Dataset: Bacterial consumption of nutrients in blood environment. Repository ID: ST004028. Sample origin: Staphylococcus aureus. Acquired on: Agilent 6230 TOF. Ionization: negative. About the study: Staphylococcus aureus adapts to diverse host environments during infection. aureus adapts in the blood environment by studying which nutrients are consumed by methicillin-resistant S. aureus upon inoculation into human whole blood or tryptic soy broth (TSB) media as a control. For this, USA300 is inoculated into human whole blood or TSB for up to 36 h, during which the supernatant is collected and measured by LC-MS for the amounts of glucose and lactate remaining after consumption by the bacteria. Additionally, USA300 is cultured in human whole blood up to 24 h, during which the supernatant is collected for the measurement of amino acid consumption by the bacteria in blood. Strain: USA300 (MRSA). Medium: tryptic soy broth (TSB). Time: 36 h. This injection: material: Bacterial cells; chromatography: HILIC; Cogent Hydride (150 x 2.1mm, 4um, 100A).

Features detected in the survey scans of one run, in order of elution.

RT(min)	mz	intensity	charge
3.55	214.082	3.1e4	-
3.55	195.049	3.0e4	-
3.55	137.891	2.0e4	-
3.55	414.166	1.7e4	-
3.55	370.020	1.5e4	-
3.55	458.176	1.1e4	-
3.55	308.030	1.1e4	-
3.55	353.119	1.0e4	-
3.55	551.977	8.4e3	-
3.55	310.017	7.4e3	-
3.56	328.075	3.0e4	-
3.56	357.122	2.5e4	-
3.56	350.160	1.6e4	-
3.56	220.069	1.5e4	-
3.56	434.150	1.5e4	-
3.56	483.211	1.4e4	-
3.56	472.174	1.4e4	-
3.56	174.038	1.3e4	-
3.56	361.154	1.2e4	-
3.56	538.272	1.1e4	-
3.56	383.139	1.1e4	-
3.56	433.164	1.0e4	-
3.56	427.102	9.2e3	-
3.56	961.535	8.7e3	-
3.56	711.259	8.1e3	-
3.56	662.344	7.7e3	-
3.56	481.198	7.3e3	-
3.56	368.118	6.4e3	-
3.56	530.226	6.3e3	-
3.58	328.184	1.9e4	-
3.58	394.131	1.5e4	-
3.58	436.137	1.5e4	-
3.58	452.185	1.5e4	-
3.58	430.232	1.0e4	-
3.58	504.198	8.0e3	-
3.58	474.202	8.0e3	-
3.58	171.009	7.6e3	-
3.58	124.987	6.0e3	-
3.60	442.159	2.7e4	-
3.60	519.199	2.0e4	-
3.60	499.194	2.0e4	-
3.60	394.141	1.4e4	-
3.60	271.127	1.1e4	-
3.60	473.223	1.0e4	-
3.60	242.055	9.9e3	-
3.60	696.315	8.9e3	-
3.60	707.370	8.1e3	-
3.60	493.213	8.0e3	-
3.60	557.237	7.7e3	-
3.60	505.198	7.7e3	-
3.60	468.176	6.9e3	-
3.61	413.166	1.7e4	-
3.61	466.167	1.0e4	-
3.61	557.247	8.4e3	-
3.61	246.053	5.8e3	-
3.63	815.339	3.7e4	1
3.63	335.078	3.0e4	-
3.63	597.276	8.3e3	-
3.63	598.278	8.1e3	-
3.65	369.139	5.2e4	-
3.65	537.265	2.9e4	-
3.65	455.235	2.5e4	-
3.65	305.076	1.2e4	-
3.65	376.123	9.9e3	-
3.65	359.194	9.6e3	-
3.65	536.264	9.4e3	-
3.65	375.183	8.8e3	-
3.65	240.987	8.8e3	-
3.65	1021.604	8.7e3	-
3.65	302.077	7.8e3	-
3.65	294.076	6.7e3	-
3.66	342.166	4.3e4	-
3.66	487.205	4.2e4	-
3.66	823.553	3.2e4	1
3.66	395.114	3.1e4	-
3.66	329.135	3.0e4	1
3.66	521.222	2.7e4	1
3.66	367.089	2.4e4	-
3.66	315.135	1.6e4	-
3.66	411.120	1.1e4	-
3.66	361.148	1.1e4	-
3.66	247.083	1.0e4	-
3.66	460.184	8.9e3	-
3.66	378.918	8.5e3	-
3.66	753.380	7.9e3	-
3.66	326.171	6.2e3	-
3.68	598.515	1.9e4	-
3.68	587.270	1.9e4	-
3.68	370.138	1.9e4	-
3.68	319.088	1.5e4	-
3.68	511.275	1.3e4	-
3.68	374.169	1.2e4	-
3.68	299.091	1.2e4	-
3.68	626.547	8.3e3	-
3.68	438.163	7.0e3	-
3.68	618.291	6.6e3	-
3.68	446.186	6.2e3	-
3.70	406.122	3.0e4	-
3.70	336.126	2.2e4	-
3.70	441.119	1.2e4	-
3.70	301.113	1.1e4	-
3.70	484.216	7.8e3	-
3.70	256.064	6.7e3	-
3.71	343.126	4.8e4	-
3.71	226.038	3.7e4	-
3.71	424.182	2.9e4	-
3.71	407.145	1.0e4	-
3.71	466.160	1.0e4	-
3.71	315.046	8.8e3	-
3.71	548.264	7.7e3	-
3.71	883.131	6.1e3	-
3.73	416.217	1.5e4	-
3.73	496.304	1.3e4	-
3.73	427.205	1.2e4	-
3.73	763.169	1.1e4	-
3.73	514.240	8.8e3	-
3.73	180.058	8.4e3	-
3.73	648.331	7.3e3	-
3.73	549.238	7.1e3	-
3.73	861.144	6.2e3	-
3.73	306.102	5.8e3	-
3.75	311.081	3.1e4	-
3.75	388.201	2.7e4	-
3.75	1021.578	9.0e3	-
3.75	409.151	6.3e3	-
3.76	613.272	2.7e4	-
3.76	451.202	1.7e4	-
3.76	436.131	1.3e4	-
3.76	317.113	1.2e4	-
3.76	600.265	9.8e3	-
3.76	623.195	9.6e3	-
3.78	621.229	4.3e4	1
3.78	495.299	3.5e4	-
3.78	419.136	2.9e4	-
3.78	357.111	1.8e4	-
3.78	741.188	1.4e4	-
3.78	375.102	1.2e4	-
3.78	352.124	1.2e4	-
3.78	630.274	1.1e4	-
3.78	360.116	1.1e4	-
3.78	611.236	9.5e3	-
3.78	271.126	9.2e3	-
3.78	347.128	9.0e3	-
3.78	423.166	8.7e3	-
3.78	821.126	8.0e3	-
3.78	759.125	7.1e3	-
3.78	560.268	6.9e3	-
3.78	660.238	6.4e3	-
3.78	693.349	6.0e3	-
3.80	336.135	2.4e4	-
3.80	443.216	1.3e4	-
3.80	383.142	1.3e4	-
3.80	599.254	1.3e4	-
3.80	367.157	1.2e4	-
3.80	394.151	1.2e4	-
3.80	372.174	1.2e4	-
3.80	439.115	1.2e4	-
3.80	361.153	1.2e4	-
3.80	323.104	1.0e4	-
3.81	817.445	4.8e4	1
3.81	643.212	2.6e4	-
3.81	315.142	2.1e4	-
3.81	497.224	1.6e4	-
3.81	269.039	1.5e4	-
3.81	303.147	1.5e4	-
3.81	384.157	1.3e4	-
3.81	534.250	1.1e4	-
3.81	337.120	1.1e4	-
3.81	456.220	1.0e4	-
3.81	478.222	9.9e3	-
3.81	396.152	8.2e3	-
3.81	300.153	7.9e3	-
3.81	659.229	7.8e3	-
3.81	504.225	7.3e3	-
3.81	154.036	6.0e3	-
3.83	289.133	3.6e4	-
3.83	325.113	3.3e4	-
3.83	723.366	3.0e4	-
3.83	366.155	2.6e4	-
3.83	275.084	1.8e4	-
3.83	513.239	1.8e4	-
3.83	497.297	1.7e4	-
3.83	535.220	1.6e4	-
3.83	311.163	1.3e4	-
3.83	701.169	1.3e4	-
3.83	985.445	9.9e3	-
3.83	853.421	9.7e3	-
3.83	522.315	9.5e3	-
3.83	644.250	9.1e3	-
3.83	608.283	9.0e3	-
3.83	532.252	8.8e3	-
3.83	225.011	8.7e3	-
3.83	240.084	8.6e3	-
3.83	517.217	8.5e3	-
3.83	682.306	7.9e3	-
3.83	737.435	7.5e3	-
3.83	223.049	6.6e3	-
3.83	601.254	6.1e3	-
3.85	256.069	6.9e3	-
3.85	371.128	6.8e3	-
